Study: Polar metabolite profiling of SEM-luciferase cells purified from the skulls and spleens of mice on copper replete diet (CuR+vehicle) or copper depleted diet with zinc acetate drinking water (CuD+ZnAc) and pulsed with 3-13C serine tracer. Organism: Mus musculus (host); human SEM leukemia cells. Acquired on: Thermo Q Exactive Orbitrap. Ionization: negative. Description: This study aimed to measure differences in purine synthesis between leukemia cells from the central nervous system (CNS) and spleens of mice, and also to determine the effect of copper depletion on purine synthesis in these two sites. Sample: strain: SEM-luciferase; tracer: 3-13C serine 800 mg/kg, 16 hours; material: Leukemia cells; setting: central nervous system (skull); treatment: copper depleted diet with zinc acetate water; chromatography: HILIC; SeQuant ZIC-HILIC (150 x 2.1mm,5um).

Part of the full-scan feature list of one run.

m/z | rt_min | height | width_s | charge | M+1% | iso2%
384.976 | 5.88 | 3.6e5 | 10 | - | - | -
123.986 | 5.88 | 2.7e5 | 12 | - | - | -
165.077 | 5.90 | 3.4e5 | 9 | - | - | -
584.978 | 5.92 | 1.5e6 | 43 | - | - | -
233.977 | 5.92 | 2.9e5 | 10 | - | - | -
98.994 | 5.92 | 2.3e5 | 9 | - | - | -
394.753 | 5.94 | 9.5e5 | 25 | - | - | -
834.905 | 5.96 | 8.1e5 | 46 | - | - | -
708.148 | 5.96 | 3.2e5 | 9 | - | - | -
307.004 | 5.98 | 5.8e5 | 13 | - | - | -
719.038 | 5.98 | 3.5e5 | 12 | - | - | -
495.977 | 6.00 | 4.8e5 | 16 | - | - | -
142.015 | 6.02 | 1.6e6 | 14 | - | - | -
523.076 | 6.02 | 9.7e5 | 12 | - | - | -
394.917 | 6.02 | 6.3e5 | 18 | - | - | -
300.018 | 6.02 | 5.7e5 | 22 | - | - | -
293.033 | 6.02 | 5.6e5 | 9 | - | - | -
212.984 | 6.02 | 4.9e5 | 13 | - | - | -
315.037 | 6.02 | 4.6e5 | 9 | - | - | -
171.015 | 6.02 | 4.2e5 | 8 | - | - | -
337.042 | 6.02 | 3.9e5 | 27 | - | - | -
115.040 | 6.02 | 3.0e5 | 8 | - | - | -
760.969 | 6.04 | 2.5e6 | 14 | - | - | -
520.963 | 6.04 | 1.4e6 | 13 | - | - | -
159.011 | 6.04 | 1.0e6 | 10 | - | - | -
274.026 | 6.04 | 1.0e6 | 9 | - | - | -
203.037 | 6.04 | 8.0e5 | 9 | - | - | -
256.974 | 6.04 | 4.0e5 | 10 | - | - | -
503.196 | 6.04 | 3.7e5 | 10 | - | - | -
76.012 | 6.04 | 3.1e5 | 9 | - | - | -
319.049 | 6.06 | 8.0e5 | 13 | - | - | -
362.043 | 6.06 | 7.2e5 | 16 | - | - | -
294.994 | 6.06 | 6.6e5 | 38 | - | - | -
201.114 | 6.06 | 5.3e5 | 8 | - | - | -
306.971 | 6.06 | 4.5e5 | 7 | - | - | -
593.983 | 6.06 | 3.3e5 | 8 | - | - | -
172.026 | 6.08 | 2.3e6 | 15 | - | - | -
120.070 | 6.08 | 2.3e6 | 20 | - | - | -
363.038 | 6.08 | 2.1e6 | 15 | - | - | -
774.966 | 6.08 | 9.4e5 | 12 | - | - | -
447.060 | 6.08 | 8.4e5 | 10 | - | - | -
378.972 | 6.08 | 6.4e5 | 20 | - | - | -
203.020 | 6.08 | 5.9e5 | 12 | - | - | -
201.982 | 6.08 | 5.7e5 | 12 | - | - | -
246.043 | 6.08 | 5.0e5 | 55 | - | - | -
139.986 | 6.08 | 4.2e5 | 14 | - | - | -
277.997 | 6.08 | 3.7e5 | 5 | - | - | -
435.957 | 6.08 | 3.5e5 | 16 | - | - | -
101.061 | 6.08 | 3.2e5 | 14 | - | - | -
395.001 | 6.10 | 1.6e6 | 13 | - | - | -
287.042 | 6.10 | 1.6e6 | 13 | - | - | -
378.989 | 6.10 | 1.1e6 | 8 | - | - | -
761.971 | 6.10 | 8.1e5 | 17 | 1 | 63 | -
124.994 | 6.10 | 7.3e5 | 22 | - | - | -
406.994 | 6.10 | 6.7e5 | 12 | - | - | -
126.020 | 6.10 | 5.6e5 | 62 | - | - | -
548.969 | 6.10 | 5.3e5 | 10 | - | - | -
215.838 | 6.10 | 4.1e5 | 9 | - | - | -
347.044 | 6.10 | 4.1e5 | 13 | - | - | -
123.994 | 6.10 | 4.0e5 | 24 | - | - | -
189.041 | 6.12 | 8.3e5 | 17 | - | - | -
395.179 | 6.12 | 6.8e5 | 16 | - | - | -
316.740 | 6.12 | 5.9e5 | 12 | - | - | -
116.035 | 6.12 | 5.0e5 | 32 | - | - | -
568.983 | 6.12 | 4.5e5 | 7 | - | - | -
353.975 | 6.12 | 4.3e5 | 16 | - | - | -
377.055 | 6.12 | 3.7e5 | 12 | - | - | -
375.038 | 6.12 | 3.4e5 | 7 | - | - | -
368.983 | 6.12 | 2.9e5 | 8 | - | - | -
120.999 | 6.13 | 2.4e6 | 14 | - | - | -
146.046 | 6.13 | 2.3e6 | 13 | 1 | 19 | -
207.051 | 6.13 | 2.0e6 | 60 | - | - | -
382.966 | 6.13 | 1.6e6 | 16 | - | - | -
386.974 | 6.13 | 1.3e6 | 8 | - | - | -
335.063 | 6.13 | 6.8e5 | 16 | - | - | -
557.020 | 6.13 | 6.5e5 | 9 | - | - | -
137.025 | 6.13 | 6.5e5 | 35 | - | - | -
351.961 | 6.13 | 5.9e5 | 10 | - | - | -
699.012 | 6.13 | 5.5e5 | 9 | - | - | -
657.037 | 6.13 | 3.9e5 | 15 | - | - | -
178.044 | 6.13 | 2.7e5 | 7 | - | - | -
241.021 | 6.15 | 3.1e6 | 8 | - | - | -
127.004 | 6.15 | 2.3e6 | 17 | - | - | -
165.997 | 6.15 | 2.0e6 | 13 | - | - | -
174.013 | 6.15 | 1.8e6 | 16 | 1 | 22 | -
333.047 | 6.15 | 1.7e6 | 14 | 1 | 19 | -
254.016 | 6.15 | 1.6e6 | 9 | - | - | -
187.098 | 6.15 | 1.5e6 | 14 | - | - | -
231.051 | 6.15 | 1.0e6 | 18 | - | - | -
203.057 | 6.15 | 9.4e5 | 15 | - | - | -
121.030 | 6.15 | 9.0e5 | 45 | - | - | -
187.025 | 6.15 | 8.7e5 | 13 | - | - | -
782.950 | 6.15 | 8.0e5 | 12 | - | - | -
387.822 | 6.15 | 7.2e5 | 15 | - | - | -
381.971 | 6.15 | 6.7e5 | 14 | - | - | -
322.998 | 6.15 | 6.6e5 | 12 | - | - | -
236.005 | 6.15 | 6.4e5 | 20 | - | - | -
379.979 | 6.15 | 5.5e5 | 26 | - | - | -
122.007 | 6.15 | 4.8e5 | 10 | - | - | -
334.991 | 6.15 | 4.6e5 | 14 | - | - | -
73.030 | 6.15 | 4.3e5 | 45 | - | - | -
150.002 | 6.17 | 2.2e6 | 9 | - | - | -
167.005 | 6.17 | 2.0e6 | 8 | - | - | -
126.905 | 6.17 | 2.0e6 | 15 | - | - | -
392.037 | 6.17 | 1.7e6 | 14 | 1 | 32 | -
593.961 | 6.17 | 1.5e6 | 13 | - | - | -
275.041 | 6.17 | 1.3e6 | 20 | - | - | -
189.022 | 6.17 | 1.3e6 | 6 | - | - | -
197.031 | 6.17 | 1.3e6 | 10 | - | - | -
305.052 | 6.17 | 1.0e6 | 45 | - | - | -
307.970 | 6.17 | 9.5e5 | 7 | - | - | -
503.049 | 6.17 | 8.8e5 | 13 | - | - | -
247.046 | 6.17 | 8.7e5 | 17 | - | - | -
123.015 | 6.17 | 8.5e5 | 9 | - | - | -
608.976 | 6.17 | 8.1e5 | 16 | - | - | -
278.014 | 6.17 | 7.9e5 | 14 | - | - | -
219.015 | 6.17 | 7.5e5 | 25 | - | - | -
200.057 | 6.17 | 7.3e5 | 14 | - | - | -
244.008 | 6.17 | 4.5e5 | 15 | - | - | -
373.079 | 6.17 | 4.5e5 | 6 | - | - | -
167.035 | 6.17 | 4.3e5 | 6 | - | - | -
222.982 | 6.17 | 3.9e5 | 40 | - | - | -
237.488 | 6.17 | 3.8e5 | 8 | - | - | -
422.005 | 6.17 | 3.5e5 | 5 | - | - | -
115.004 | 6.19 | 3.2e6 | 12 | - | - | -
380.987 | 6.19 | 2.6e6 | 23 | 1 | 21 | -
265.057 | 6.19 | 2.6e6 | 11 | - | - | -
287.059 | 6.19 | 2.5e6 | 13 | - | - | -
460.079 | 6.19 | 2.3e6 | 17 | - | - | -
286.920 | 6.19 | 2.0e6 | 32 | - | - | -
322.004 | 6.19 | 1.9e6 | 12 | - | - | -
219.051 | 6.19 | 1.8e6 | 15 | - | - | -
365.037 | 6.19 | 1.4e6 | 18 | - | - | -
216.015 | 6.19 | 1.3e6 | 16 | - | - | -
423.060 | 6.19 | 1.2e6 | 15 | - | - | -
228.997 | 6.19 | 1.1e6 | 6 | - | - | -
249.062 | 6.19 | 9.9e5 | 48 | - | - | -
125.025 | 6.19 | 9.3e5 | 23 | - | - | -
679.020 | 6.19 | 9.0e5 | 13 | - | - | -
172.958 | 6.19 | 8.8e5 | 9 | - | - | -
274.481 | 6.19 | 8.3e5 | 9 | - | - | -
458.041 | 6.19 | 8.1e5 | 11 | - | - | -
343.066 | 6.19 | 6.6e5 | 9 | - | - | -
197.481 | 6.19 | 6.1e5 | 18 | - | - | -
397.042 | 6.19 | 5.7e5 | 15 | - | - | -
318.933 | 6.19 | 5.2e5 | 12 | - | - | -
319.988 | 6.19 | 5.1e5 | 13 | - | - | -
517.212 | 6.19 | 5.0e5 | 37 | - | - | -
228.979 | 6.19 | 4.4e5 | 14 | - | - | -
290.967 | 6.19 | 4.4e5 | 6 | - | - | -
305.041 | 6.19 | 3.8e5 | 10 | - | - | -
108.004 | 6.19 | 3.2e5 | 68 | - | - | -
243.024 | 6.19 | 3.2e5 | 7 | - | - | -
214.987 | 6.19 | 3.2e5 | 8 | - | - | -
141.020 | 6.21 | 2.9e6 | 26 | - | - | -
242.177 | 6.21 | 1.3e6 | 70 | - | - | -
159.030 | 6.21 | 1.3e6 | 17 | - | - | -
296.476 | 6.21 | 1.2e6 | 9 | - | - | -
197.978 | 6.21 | 8.8e5 | 35 | - | - | -
261.074 | 6.21 | 8.8e5 | 15 | - | - | -
123.009 | 6.21 | 6.7e5 | 61 | - | - | -
193.024 | 6.21 | 6.5e5 | 20 | - | - | -
193.036 | 6.21 | 4.8e5 | 46 | - | - | -
495.064 | 6.21 | 4.4e5 | 7 | - | - | -
154.981 | 6.21 | 4.0e5 | 10 | - | - | -
476.161 | 6.21 | 3.8e5 | 14 | - | - | -
389.072 | 6.21 | 2.9e5 | 11 | - | - | -
136.994 | 6.21 | 2.9e5 | 17 | - | - | -
422.064 | 6.21 | 2.9e5 | 10 | - | - | -
183.030 | 6.23 | 1.1e6 | 24 | - | - | -
225.041 | 6.23 | 8.7e5 | 25 | - | - | -
168.078 | 6.23 | 7.9e5 | 8 | - | - | -
132.057 | 6.23 | 6.8e5 | 11 | - | - | -
269.213 | 6.23 | 6.0e5 | 45 | - | - | -
151.994 | 6.23 | 4.4e5 | 52 | - | - | -
454.093 | 6.23 | 3.3e5 | 14 | - | - | -
109.030 | 6.23 | 3.2e5 | 11 | - | - | -
183.000 | 6.23 | 3.1e5 | 43 | - | - | -
113.025 | 6.25 | 2.1e6 | 8 | - | - | -
304.037 | 6.25 | 2.0e6 | 11 | - | - | -
293.052 | 6.25 | 1.1e6 | 17 | - | - | -
217.036 | 6.25 | 7.8e5 | 33 | - | - | -
185.987 | 6.25 | 7.4e5 | 52 | - | - | -
298.157 | 6.25 | 5.5e5 | 14 | - | - | -
128.010 | 6.25 | 5.4e5 | 7 | - | - | -
149.046 | 6.25 | 5.3e5 | 16 | - | - | -
280.058 | 6.25 | 5.3e5 | 8 | - | - | -
199.171 | 6.25 | 4.5e5 | 74 | - | - | -
163.077 | 6.25 | 4.2e5 | 39 | - | - | -
493.082 | 6.25 | 3.6e5 | 17 | - | - | -
116.935 | 6.25 | 3.6e5 | 6 | - | - | -
118.999 | 6.25 | 3.6e5 | 69 | - | - | -
185.046 | 6.25 | 3.5e5 | 9 | - | - | -
164.029 | 6.25 | 3.3e5 | 5 | - | - | -
179.036 | 6.25 | 2.9e5 | 8 | - | - | -
135.971 | 6.25 | 2.6e5 | 9 | - | - | -
531.117 | 6.27 | 2.6e6 | 14 | 1 | 27 | -
169.015 | 6.27 | 1.9e6 | 20 | - | - | -
260.055 | 6.27 | 1.4e6 | 14 | - | - | -
545.114 | 6.27 | 1.2e6 | 13 | 1 | 44 | -
347.027 | 6.27 | 1.1e6 | 36 | - | - | -
475.072 | 6.27 | 1.0e6 | 14 | - | - | -
469.085 | 6.27 | 9.9e5 | 18 | - | - | -
151.061 | 6.27 | 7.8e5 | 14 | - | - | -
206.991 | 6.27 | 5.9e5 | 20 | - | - | -
143.035 | 6.27 | 5.8e5 | 28 | - | - | -
198.986 | 6.27 | 5.2e5 | 97 | - | - | -
199.025 | 6.27 | 4.9e5 | 44 | - | - | -
313.165 | 6.27 | 4.4e5 | 30 | - | - | -
127.040 | 6.27 | 4.4e5 | 24 | - | - | -
131.024 | 6.27 | 4.1e5 | 24 | - | - | -
183.988 | 6.27 | 3.9e5 | 28 | - | - | -
351.012 | 6.27 | 3.7e5 | 27 | - | - | -
573.093 | 6.27 | 3.7e5 | 21 | - | - | -
281.028 | 6.27 | 3.5e5 | 10 | - | - | -
193.012 | 6.27 | 3.3e5 | 17 | - | - | -
405.030 | 6.27 | 3.2e5 | 18 | - | - | -
471.100 | 6.27 | 3.0e5 | 14 | - | - | -
451.075 | 6.27 | 2.9e5 | 6 | - | - | -
283.045 | 6.27 | 2.8e5 | 22 | - | - | -
218.036 | 6.29 | 1.6e6 | 8 | - | - | -
323.044 | 6.29 | 1.0e6 | 15 | - | - | -
206.031 | 6.29 | 8.1e5 | 16 | - | - | -
457.061 | 6.29 | 7.1e5 | 17 | - | - | -
274.057 | 6.29 | 5.4e5 | 8 | - | - | -
261.043 | 6.29 | 5.0e5 | 13 | - | - | -
249.043 | 6.29 | 4.6e5 | 10 | - | - | -
477.070 | 6.29 | 4.4e5 | 45 | - | - | -
286.063 | 6.29 | 4.3e5 | 11 | - | - | -
156.031 | 6.29 | 4.0e5 | 35 | - | - | -
202.049 | 6.29 | 3.5e5 | 10 | - | - | -
223.025 | 6.29 | 3.0e5 | 35 | - | - | -
278.060 | 6.29 | 2.9e5 | 15 | - | - | -
155.000 | 6.31 | 2.5e6 | 10 | - | - | -
153.020 | 6.31 | 2.2e6 | 20 | - | - | -
453.090 | 6.31 | 1.9e6 | 18 | - | - | -
479.087 | 6.31 | 1.5e6 | 23 | 1 | 20 | -
374.079 | 6.31 | 1.1e6 | 13 | - | - | -
458.904 | 6.31 | 1.0e6 | 37 | - | - | -
148.034 | 6.31 | 9.8e5 | 78 | - | - | -
186.087 | 6.31 | 9.5e5 | 14 | - | - | -
189.091 | 6.31 | 8.3e5 | 13 | - | - | -
297.047 | 6.31 | 8.2e5 | 14 | - | - | -
435.079 | 6.31 | 8.0e5 | 7 | - | - | -
277.038 | 6.31 | 7.3e5 | 13 | - | - | -
530.121 | 6.31 | 7.0e5 | 12 | - | - | -
182.995 | 6.31 | 6.3e5 | 25 | - | - | -
114.936 | 6.31 | 5.6e5 | 38 | - | - | -
523.076 | 6.31 | 5.6e5 | 20 | - | - | -
152.036 | 6.31 | 5.2e5 | 65 | - | - | -
233.048 | 6.31 | 4.4e5 | 14 | - | - | -
253.033 | 6.31 | 4.4e5 | 22 | - | - | -
437.075 | 6.31 | 4.3e5 | 12 | - | - | -
125.900 | 6.31 | 4.0e5 | 22 | - | - | -
345.084 | 6.31 | 3.8e5 | 17 | - | - | -
213.041 | 6.31 | 3.6e5 | 26 | - | - | -
246.006 | 6.31 | 3.2e5 | 6 | - | - | -
263.041 | 6.31 | 2.6e5 | 15 | - | - | -
395.174 | 6.31 | 2.3e5 | 14 | - | - | -
113.025 | 6.33 | 1.8e6 | 16 | - | - | -
293.176 | 6.33 | 1.6e6 | 70 | - | - | -
487.095 | 6.33 | 7.5e5 | 15 | - | - | -
215.020 | 6.33 | 7.0e5 | 15 | - | - | -
207.030 | 6.33 | 6.2e5 | 35 | - | - | -
460.901 | 6.33 | 5.3e5 | 32 | - | - | -
370.060 | 6.33 | 4.3e5 | 22 | - | - | -
415.009 | 6.33 | 4.2e5 | 27 | - | - | -
181.015 | 6.33 | 3.9e5 | 20 | - | - | -
136.994 | 6.33 | 3.4e5 | 23 | - | - | -
503.196 | 6.33 | 2.9e5 | 31 | - | - | -
277.057 | 6.35 | 2.2e6 | 22 | - | - | -
593.119 | 6.35 | 6.4e5 | 23 | - | - | -
108.000 | 6.35 | 4.5e5 | 66 | - | - | -
101.061 | 6.35 | 3.9e5 | 20 | - | - | -
112.017 | 6.35 | 3.6e5 | 18 | - | - | -
167.035 | 6.35 | 2.3e5 | 10 | - | - | -
283.265 | 6.36 | 2.7e6 | 68 | - | - | -
135.945 | 6.36 | 1.4e6 | 68 | - | - | -
288.918 | 6.36 | 8.8e5 | 29 | - | - | -
474.088 | 6.36 | 7.2e5 | 21 | - | - | -
83.025 | 6.36 | 6.9e5 | 72 | - | - | -
137.941 | 6.36 | 6.4e5 | 60 | - | - | -
207.013 | 6.36 | 4.5e5 | 51 | - | - | -
478.089 | 6.36 | 4.2e5 | 18 | - | - | -
299.881 | 6.36 | 3.9e5 | 50 | - | - | -
202.044 | 6.36 | 3.9e5 | 32 | - | - | -
820.574 | 6.36 | 3.3e5 | 22 | - | - | -
139.994 | 6.36 | 3.0e5 | 35 | - | - | -
319.021 | 6.36 | 3.0e5 | 18 | - | - | -
275.973 | 6.36 | 2.0e5 | 14 | - | - | -
112.988 | 6.38 | 3.2e6 | 40 | - | - | -
157.124 | 6.38 | 1.2e6 | 67 | - | - | -
100.986 | 6.38 | 1.1e6 | 54 | - | - | -
123.902 | 6.38 | 1.0e6 | 59 | - | - | -
212.076 | 6.38 | 9.6e5 | 60 | - | - | -
401.058 | 6.38 | 9.0e5 | 38 | - | - | -
292.032 | 6.38 | 5.5e5 | 20 | - | - | -
241.036 | 6.38 | 4.8e5 | 18 | - | - | -
213.002 | 6.38 | 4.7e5 | 50 | - | - | -
161.036 | 6.38 | 3.1e5 | 51 | - | - | -
118.015 | 6.38 | 3.1e5 | 54 | - | - | -
194.992 | 6.40 | 6.6e5 | 42 | - | - | -
575.108 | 6.40 | 6.6e5 | 15 | - | - | -
235.046 | 6.40 | 4.9e5 | 28 | - | - | -
197.996 | 6.40 | 4.6e5 | 24 | - | - | -
367.008 | 6.40 | 3.3e5 | 35 | - | - | -
109.030 | 6.42 | 1.8e5 | 8 | - | - | -
106.041 | 6.44 | 1.6e6 | 5 | - | - | -
170.010 | 6.44 | 6.7e5 | 78 | - | - | -
166.015 | 6.44 | 4.9e5 | 90 | - | - | -
205.160 | 6.46 | 1.2e6 | 58 | - | - | -
364.053 | 6.46 | 5.4e5 | 29 | - | - | -
549.987 | 6.46 | 4.2e5 | 13 | - | - | -
251.078 | 6.46 | 4.0e5 | 43 | - | - | -
276.073 | 6.46 | 3.4e5 | 23 | - | - | -
129.056 | 6.46 | 3.2e5 | 24 | - | - | -
244.974 | 6.46 | 3.0e5 | 14 | - | - | -
184.962 | 6.46 | 2.8e5 | 13 | - | - | -
365.074 | 6.46 | 1.8e5 | 9 | - | - | -
269.132 | 6.48 | 4.5e5 | 23 | - | - | -
219.969 | 6.48 | 3.7e5 | 39 | - | - | -
115.040 | 6.48 | 3.0e5 | 36 | - | - | -
195.030 | 6.48 | 2.9e5 | 17 | - | - | -
185.046 | 6.48 | 2.6e5 | 13 | - | - | -
249.026 | 6.48 | 2.5e5 | 15 | - | - | -
202.036 | 6.48 | 2.4e5 | 8 | - | - | -
123.995 | 6.48 | 2.3e5 | 8 | - | - | -
274.980 | 6.48 | 2.1e5 | 7 | - | - | -
295.068 | 6.48 | 2.1e5 | 8 | - | - | -
391.089 | 6.50 | 4.2e5 | 36 | - | - | -
428.934 | 6.50 | 3.1e5 | 17 | - | - | -
292.068 | 6.50 | 2.9e5 | 23 | - | - | -
427.055 | 6.50 | 2.6e5 | 18 | - | - | -
257.031 | 6.52 | 9.9e5 | 17 | - | - | -
131.035 | 6.52 | 8.5e5 | 18 | - | - | -
331.049 | 6.52 | 7.9e5 | 25 | - | - | -
244.008 | 6.52 | 6.4e5 | 17 | - | - | -
505.065 | 6.52 | 6.4e5 | 23 | - | - | -
229.036 | 6.52 | 4.9e5 | 21 | - | - | -
425.058 | 6.52 | 3.9e5 | 13 | - | - | -
405.049 | 6.52 | 3.7e5 | 21 | - | - | -
98.490 | 6.52 | 3.1e5 | 10 | - | - | -
167.989 | 6.52 | 2.5e5 | 8 | - | - | -
389.054 | 6.52 | 2.3e5 | 21 | - | - | -
291.009 | 6.54 | 8.9e5 | 20 | - | - | -
143.108 | 6.54 | 4.7e5 | 80 | - | - | -
381.032 | 6.54 | 4.6e5 | 36 | - | - | -
451.091 | 6.54 | 3.5e5 | 22 | - | - | -
223.046 | 6.54 | 3.2e5 | 29 | - | - | -
116.935 | 6.54 | 2.3e5 | 8 | - | - | -
327.191 | 6.54 | 2.3e5 | 13 | - | - | -
139.023 | 6.54 | 2.0e5 | 9 | - | - | -
151.997 | 6.56 | 1.1e6 | 28 | - | - | -
152.981 | 6.56 | 9.2e5 | 39 | - | - | -
125.900 | 6.56 | 3.2e5 | 12 | - | - | -
111.995 | 6.56 | 3.0e5 | 28 | - | - | -
381.080 | 6.56 | 2.4e5 | 14 | - | - | -
243.180 | 6.56 | 2.0e5 | 6 | - | - | -
262.058 | 6.56 | 2.0e5 | 7 | - | - | -
189.052 | 6.58 | 3.0e5 | 17 | - | - | -
233.067 | 6.58 | 2.6e5 | 22 | - | - | -
100.012 | 6.58 | 2.2e5 | 10 | - | - | -
155.001 | 6.60 | 1.4e6 | 12 | - | - | -
325.999 | 6.60 | 7.5e5 | 16 | - | - | -
284.268 | 6.60 | 6.2e5 | 63 | - | - | -
144.031 | 6.60 | 5.5e5 | 44 | - | - | -
143.072 | 6.60 | 3.9e5 | 55 | - | - | -
334.999 | 6.60 | 3.6e5 | 17 | - | - | -
108.992 | 6.60 | 3.4e5 | 45 | - | - | -
243.062 | 6.60 | 2.9e5 | 14 | - | - | -
101.036 | 6.60 | 2.6e5 | 30 | - | - | -
229.997 | 6.60 | 2.5e5 | 10 | - | - | -
192.040 | 6.60 | 2.1e5 | 22 | - | - | -
347.043 | 6.60 | 1.7e5 | 8 | - | - | -
295.886 | 6.61 | 1.6e6 | 53 | - | - | -
141.020 | 6.61 | 1.4e6 | 9 | - | - | -
382.064 | 6.61 | 9.1e5 | 32 | - | - | -
361.079 | 6.61 | 8.4e5 | 29 | - | - | -
404.046 | 6.61 | 4.2e5 | 46 | - | - | -
251.998 | 6.61 | 3.5e5 | 17 | - | - | -
200.998 | 6.61 | 2.5e5 | 13 | - | - | -
126.986 | 6.61 | 2.2e5 | 9 | - | - | -
127.898 | 6.61 | 2.0e5 | 6 | - | - | -
405.030 | 6.61 | 1.9e5 | 13 | - | - | -
297.884 | 6.63 | 1.3e6 | 53 | - | - | -
162.041 | 6.63 | 6.1e5 | 65 | - | - | -
386.035 | 6.63 | 4.9e5 | 35 | - | - | -
136.994 | 6.63 | 3.8e5 | 22 | - | - | -
294.180 | 6.63 | 3.6e5 | 61 | - | - | -
125.900 | 6.63 | 3.4e5 | 16 | - | - | -
237.077 | 6.63 | 2.0e5 | 21 | - | - | -
408.060 | 6.65 | 5.6e5 | 39 | - | - | -
159.067 | 6.65 | 3.9e5 | 12 | - | - | -
210.034 | 6.65 | 3.4e5 | 40 | - | - | -
171.103 | 6.65 | 3.2e5 | 54 | - | - | -
410.048 | 6.65 | 2.8e5 | 20 | - | - | -
215.057 | 6.65 | 2.1e5 | 7 | - | - | -
129.015 | 6.65 | 1.8e5 | 8 | - | - | -
287.052 | 6.67 | 1.3e6 | 13 | - | - | -
383.115 | 6.67 | 3.6e5 | 17 | - | - | -
